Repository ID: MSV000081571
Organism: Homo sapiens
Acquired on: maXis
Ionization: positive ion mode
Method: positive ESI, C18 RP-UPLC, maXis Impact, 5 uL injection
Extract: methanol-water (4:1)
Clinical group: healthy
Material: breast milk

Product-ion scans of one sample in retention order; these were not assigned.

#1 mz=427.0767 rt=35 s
top at m/z 261.027,279.039.
high at m/z 170.999.
mid at m/z 91.035,138.056,139.981,143.002,158.995,161.010,177.008,179.025,182.998,189.007,194.993,195.017,201.008,203.030,213.004,219.012,238.034,262.030,297.054.

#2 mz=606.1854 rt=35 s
top at m/z 362.097.
high at m/z 264.066.
mid at m/z 104.011,191.038,200.040,265.073,272.065,273.068,281.063,321.056,344.082,353.090,363.101,435.135.
low at m/z 182.028,255.063,261.021,263.062,365.101.

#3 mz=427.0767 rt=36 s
top at m/z 279.038.
high at m/z 170.999,201.006,261.028.
mid at m/z 158.996,161.010,177.005,179.028,185.012,189.004,194.998,195.022,204.088,207.017,219.015,237.024,262.029,263.067,291.043,297.057,307.030,321.052.

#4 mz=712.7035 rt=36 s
top at m/z 365.104,366.109,367.110.
high at m/z 204.088,361.078,368.111,370.083,397.044.
mid at m/z 97.028,127.046,145.050,163.061,276.999,280.050,295.012,337.054,352.072,362.081,374.103,379.033,398.050,619.125.

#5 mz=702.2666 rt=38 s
top at m/z 362.096.
high at m/z 163.060.
mid at m/z 145.049,272.065,325.113,343.123,344.085,353.091,363.100,365.105.
low at m/z 263.062,281.071.

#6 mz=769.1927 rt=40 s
top at m/z 483.101.
high at m/z 279.039,321.048,427.078.
mid at m/z 261.039,273.025,307.031,322.055,381.069,393.070,425.054,484.105,485.110,543.120,603.141,622.031.
low at m/z 281.039,365.110,483.221.

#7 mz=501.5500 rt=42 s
top at m/z 279.039.
high at m/z 191.037,277.006,365.107,478.011.
mid at m/z 109.034,126.053,182.034,187.017,189.004,203.022,205.083,207.028,218.000,219.019,261.028,263.019,280.044,280.091,309.064,394.968,413.980.

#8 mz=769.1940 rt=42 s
top at m/z 483.100.
high at m/z 321.054,427.075.
mid at m/z 261.026,279.036,287.033,291.040,297.046,307.034,365.107,366.102,393.073,399.074,428.078,483.163,484.114,485.104,488.544,603.144,604.139,622.029,623.043.

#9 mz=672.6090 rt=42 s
top at m/z 362.097.
high at m/z 272.069,281.068,353.090.
mid at m/z 163.058,191.036,200.045,209.046,242.054,261.026,263.054,279.040,321.048,332.082,344.085,345.073,363.100,622.029.
low at m/z 293.068,354.116,383.001,383.077.

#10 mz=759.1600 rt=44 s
top at m/z 321.048,435.059,483.106.
high at m/z 261.025,279.041,417.046,603.148.
mid at m/z 255.059,280.036,305.053,322.053,325.133,381.066,393.072,394.077,418.039,423.080,437.058,441.083,484.106,543.123,604.139.

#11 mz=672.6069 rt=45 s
top at m/z 362.096.
high at m/z 191.037,272.065,353.089.
mid at m/z 97.030,182.037,200.041,261.030,263.061,279.035,281.071,282.072,293.077,321.046,323.082,333.057,344.087,363.062,363.096,381.077,483.094,622.034.

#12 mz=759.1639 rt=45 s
top at m/z 321.052,483.102.
high at m/z 279.038,417.052,435.055,603.146.
mid at m/z 163.061,165.025,261.026,277.002,280.043,297.047,322.060,365.103,419.048,436.047,437.044,484.104,485.102,496.595,535.154,543.149.

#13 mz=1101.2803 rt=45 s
top at m/z 603.147.
high at m/z 483.104,604.156,759.161.
mid at m/z 321.042,362.105,365.104,417.037,419.036,435.064,437.053,492.112,522.976,543.136,605.135,638.015,723.183,724.199,759.253,760.164,761.160,762.176.

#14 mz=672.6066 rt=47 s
top at m/z 362.096.
high at m/z 353.092.
mid at m/z 127.039,191.040,200.045,263.059,272.071,273.066,279.039,281.072,284.058,321.044,335.102,344.101,363.107,365.109,623.029.
low at m/z 182.032,397.027,622.022,622.053.

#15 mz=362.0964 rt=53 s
top at m/z 191.037.
high at m/z 91.041,97.030,127.041,158.998,170.997,179.026,182.035,195.016,200.040,201.007,213.010,219.019,237.025,254.054,263.061,279.036,305.086,321.046,347.103.
mid at m/z 137.019,145.051.

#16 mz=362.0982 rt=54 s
top at m/z 145.050,170.996,182.035,219.021,263.057,279.036.
high at m/z 97.028,111.021,141.028,158.994,161.026,163.914,182.992,191.039,200.049,305.091,321.053.
mid at m/z 109.033,140.022,163.073,197.112,224.098.

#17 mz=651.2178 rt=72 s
top at m/z 337.103.
mid at m/z 200.047,327.037,338.112,339.144,358.969,384.011,430.810,602.021,622.030.
low at m/z 258.912,261.037,282.021,366.919,417.053,425.976.

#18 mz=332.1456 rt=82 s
top at m/z 149.060.
high at m/z 105.034.
mid at m/z 121.033,150.061,152.947,211.973,230.018,242.914,243.014,247.027,256.900,275.147,276.868,295.192,313.220,330.206.
low at m/z 140.959,219.118,226.045,257.013.

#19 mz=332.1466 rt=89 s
top at m/z 149.058.
high at m/z 105.034.
mid at m/z 150.064,183.975,247.089.
low at m/z 313.203,314.201.

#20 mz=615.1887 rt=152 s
top at m/z 337.105.
high at m/z 301.073.
mid at m/z 338.106.
low at m/z 306.931.

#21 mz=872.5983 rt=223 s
top at m/z 286.173.
high at m/z 101.073,183.150.
mid at m/z 84.083,129.100,131.119,157.133,184.148,185.131,211.141,226.083,244.096,287.177,293.090,443.775,469.952,567.117,622.012,714.385,797.651,806.740,861.207.

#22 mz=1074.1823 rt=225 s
top at m/z 286.175.
mid at m/z 183.150,183.175,189.120,211.145,240.099,244.095,287.175,301.185,846.058,869.044,931.711,940.105,978.782,979.132,980.104.
low at m/z 157.136,267.139,484.748,662.521,710.347,946.125.

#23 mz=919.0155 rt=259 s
top at m/z 313.187,394.222,862.477.
high at m/z 169.097,197.130,220.933,227.180,280.182,314.188,331.230,359.138,430.233,524.827,539.871,569.802,622.016,638.926,654.387,677.959,736.004,842.497,905.015.

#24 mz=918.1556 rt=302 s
top at m/z 183.149,226.118.
high at m/z 115.089,198.124,211.146,327.169,436.257.
mid at m/z 129.102,136.074,169.132,217.130,227.101,242.153,245.129,323.173,339.202,340.162,354.175,410.240,533.313,716.358,729.412.

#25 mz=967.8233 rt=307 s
top at m/z 226.118.
high at m/z 183.148,211.140,436.254.
mid at m/z 115.087,136.073,169.133,173.126,198.126,227.117,268.165,294.186,299.207,308.196,323.169,371.149,454.247,597.380,599.323,625.365,630.348,889.553.

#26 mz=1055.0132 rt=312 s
top at m/z 203.120,226.119.
high at m/z 155.117,183.148,197.130,211.143,323.172,354.178,436.255,624.371.
mid at m/z 169.134,198.125,226.152,227.124,231.115,327.169,438.310,453.246,470.241,511.291,598.304,697.375.

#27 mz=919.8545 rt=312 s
top at m/z 226.118.
high at m/z 183.150,211.144,325.184,624.378.
mid at m/z 169.135,171.112,209.090,212.135,228.128,323.168,327.166,339.202,354.182,397.223,436.254,453.251,473.237,507.225,511.284,598.306,625.381.

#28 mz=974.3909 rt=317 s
top at m/z 226.117.
high at m/z 155.117,169.132,183.149,198.126,203.124,211.143,323.168,354.178,697.374.
mid at m/z 197.131,205.117,294.184,327.166,339.199,438.309,448.229,453.247,511.287,663.405,873.548,947.539.

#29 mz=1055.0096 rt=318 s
top at m/z 226.117.
high at m/z 183.148,211.141,354.176,436.255.
mid at m/z 155.117,169.134,197.128,198.129,268.167,282.189,323.172,325.186,339.240,408.266,511.286,598.299,624.373,625.384,663.405,691.369,947.544.

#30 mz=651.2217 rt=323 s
top at m/z 337.102.
high at m/z 338.108.
mid at m/z 275.040,337.224,366.982,379.217,388.054,389.214,466.324,468.481,476.796,497.043,503.825,508.994,556.901,602.045,618.855,621.051.
low at m/z 236.897,322.064,460.943,522.819.

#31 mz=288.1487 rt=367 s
top at m/z 247.122,265.135.
high at m/z 211.101,229.110.
mid at m/z 104.963,141.022,146.992,149.130,153.008,165.953,179.048,192.107,203.057,206.958,206.983,212.100,247.279,248.123,264.104,266.138,283.144,283.177.

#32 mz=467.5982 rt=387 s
top at m/z 257.142,275.151,293.160.
mid at m/z 110.976,131.002,159.041,177.162,181.039,191.038,212.081,227.107,239.144,250.911,258.154,276.150,276.168,277.188,294.163,311.170,331.180,362.712,376.090.

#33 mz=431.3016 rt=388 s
top at m/z 223.049,275.153,331.180,349.190.
high at m/z 112.027,131.002,149.013,167.022,203.111,257.143,293.164,294.193.
mid at m/z 183.174,185.034,224.049,239.132,257.205,258.145,276.154,294.694,332.180,350.192.

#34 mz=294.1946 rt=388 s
top at m/z 275.152.
high at m/z 131.001,149.011,167.022,257.142.
mid at m/z 95.086,109.100,112.995,134.998,150.015,185.036,223.051,239.133,276.156.
low at m/z 163.060,277.139.

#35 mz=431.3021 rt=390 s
top at m/z 275.153.
high at m/z 149.011,167.025,223.051,257.144,293.165,331.179,349.189.
mid at m/z 109.099,112.035,131.001,190.975,203.110,257.215,276.160,276.324,294.198,294.698,303.202,311.186,350.187,378.109.

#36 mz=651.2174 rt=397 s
top at m/z 337.104.
high at m/z 338.104.
mid at m/z 104.109,136.921,138.906,204.953,232.890,238.024,300.936,301.173,321.207,347.201,353.153,402.165,491.752,506.729,543.187,572.563,579.500,584.031,591.211,649.292.

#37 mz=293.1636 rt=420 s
top at m/z 275.152.
high at m/z 257.145,293.165.
mid at m/z 239.133,276.158,277.157.
low at m/z 240.132.

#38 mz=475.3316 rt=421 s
top at m/z 275.152.
high at m/z 257.143,293.162.
mid at m/z 239.131,258.145,276.154,294.164.

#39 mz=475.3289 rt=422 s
top at m/z 275.153.
high at m/z 293.162.
mid at m/z 239.133,257.143,276.155,311.172.
low at m/z 295.164.

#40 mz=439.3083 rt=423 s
top at m/z 275.153.
high at m/z 293.164.
mid at m/z 239.136,257.144,276.156,289.142,294.168,305.177.
low at m/z 258.149,373.181.

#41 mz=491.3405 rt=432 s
top at m/z 301.167.
high at m/z 283.159.
mid at m/z 265.146,284.166,302.171,303.183.
low at m/z 165.041,193.984,214.109,257.019,285.177,307.113,310.966,323.197,341.204,343.236,345.206.

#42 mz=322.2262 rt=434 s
top at m/z 303.183.
high at m/z 167.023.
mid at m/z 95.086,109.100,149.012,223.047,267.161,285.176,285.245,286.180,304.190.
low at m/z 131.000,211.211,268.165.

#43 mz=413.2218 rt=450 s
top at m/z 311.190,329.199.
high at m/z 293.181,330.206.
mid at m/z 86.099,109.075,149.010,154.943,163.025,198.037,203.178,231.049,238.913,312.189,313.195,329.262,330.150,331.210,347.205,350.924,353.215,359.250.

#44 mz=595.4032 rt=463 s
top at m/z 317.180,335.189.
mid at m/z 318.183,336.193.

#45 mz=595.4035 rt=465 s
top at m/z 317.180,335.189.
mid at m/z 318.181,336.192.
low at m/z 353.196.

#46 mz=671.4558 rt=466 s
top at m/z 317.179,335.192.
high at m/z 337.205.
mid at m/z 213.023,318.184,319.191,336.189,337.275,338.209,353.202,355.215,369.203,393.231,528.982,669.317,671.447.
low at m/z 215.076,444.239.

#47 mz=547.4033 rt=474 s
top at m/z 311.189,329.200.
high at m/z 293.179.
mid at m/z 312.193,330.203.

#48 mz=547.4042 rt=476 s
top at m/z 311.189,329.199.
high at m/z 293.177.
mid at m/z 312.196,313.193,330.202.
low at m/z 294.181.

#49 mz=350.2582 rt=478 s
top at m/z 331.216.
high at m/z 313.273.
mid at m/z 87.111,95.088,97.103,131.001,140.987,149.010,167.025,185.011,209.020,223.048,233.088,257.244,295.199,311.193,313.205,314.211,326.163,332.222,333.221,335.204.

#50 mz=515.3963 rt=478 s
top at m/z 223.048,231.143,331.216,350.256,387.240.
high at m/z 149.013,332.216,350.762,405.254.
mid at m/z 111.124,112.027,131.003,167.022,239.235,295.193,313.206,313.271,314.215,349.220,351.257,353.214,388.249.

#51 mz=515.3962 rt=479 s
top at m/z 331.213,350.259.
high at m/z 167.025,223.048,313.205,350.759,387.243.
mid at m/z 106.035,159.020,224.051,231.144,267.016,285.036,295.191,313.273,314.207,332.216,351.263,359.258,359.770,388.248,406.248.

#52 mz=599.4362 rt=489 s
top at m/z 337.205.
mid at m/z 319.196,338.207,355.215.
low at m/z 339.202.

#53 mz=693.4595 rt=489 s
top at m/z 337.167.
high at m/z 337.103,339.164,355.194.
mid at m/z 174.989,185.011,191.001,211.024,225.042,227.038,229.040,239.056,243.051,269.074,295.126,335.151,338.111,338.169,338.215,340.162,379.277,413.223.

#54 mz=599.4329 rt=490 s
top at m/z 337.205.
high at m/z 319.196.
mid at m/z 338.209,355.215,356.223.
low at m/z 320.198.

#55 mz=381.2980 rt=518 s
top at m/z 174.990,185.010,189.005.
high at m/z 153.020,157.016,170.996,181.051,187.004,191.004,199.026,203.023.
mid at m/z 130.998,140.981,149.015,151.004,161.009,167.036,171.032,183.039,190.005,205.014,209.081.

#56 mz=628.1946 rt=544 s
top at m/z 299.061,355.070.
high at m/z 223.065,225.045,285.010,356.075,359.024.
mid at m/z 167.055,226.053,266.999,268.981,281.050,286.009,300.067,301.067,303.020,304.024,341.022,357.069,371.097,373.088,429.083.

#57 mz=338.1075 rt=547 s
top at m/z 256.265.
mid at m/z 100.073,102.091,153.090,155.034,167.010,257.268,258.275,278.140,300.335.

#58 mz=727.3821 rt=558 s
top at m/z 184.074,337.105.
high at m/z 361.277.
mid at m/z 147.116,203.181,266.292,337.273,338.111,362.282,364.263,365.266,371.249,392.301,447.302,561.356.
low at m/z 119.102,129.986,284.292,294.314,306.294,563.357,584.511.

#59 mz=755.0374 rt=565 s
top at m/z 184.072.
mid at m/z 117.097,124.997,255.158,284.823,291.220,307.300,332.203,361.267,367.321,389.251,389.308,505.339,563.367,564.373,572.520,617.524,621.419,622.424,677.441,680.468,694.509.

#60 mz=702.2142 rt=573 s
top at m/z 355.071.
high at m/z 184.074,223.063,225.045,299.063,356.073,359.030.
mid at m/z 167.054,224.063,267.001,281.053,285.014,286.009,297.082,300.057,303.020,341.021,357.067,360.028,371.101,373.087,429.087.

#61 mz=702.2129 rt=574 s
top at m/z 355.071.
high at m/z 184.074,223.063,225.044,285.010,299.060,356.074,359.026,360.028,371.100,429.088.
mid at m/z 167.056,224.063,268.978,281.051,286.009,297.082,300.061,301.062,303.017,341.025,357.071.

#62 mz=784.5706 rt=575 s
top at m/z 184.073.
mid at m/z 563.371,603.538.
low at m/z 185.074,505.339.

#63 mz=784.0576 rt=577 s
top at m/z 184.074.
mid at m/z 175.132,185.077,447.291.
low at m/z 176.136,389.251,603.530,621.420.
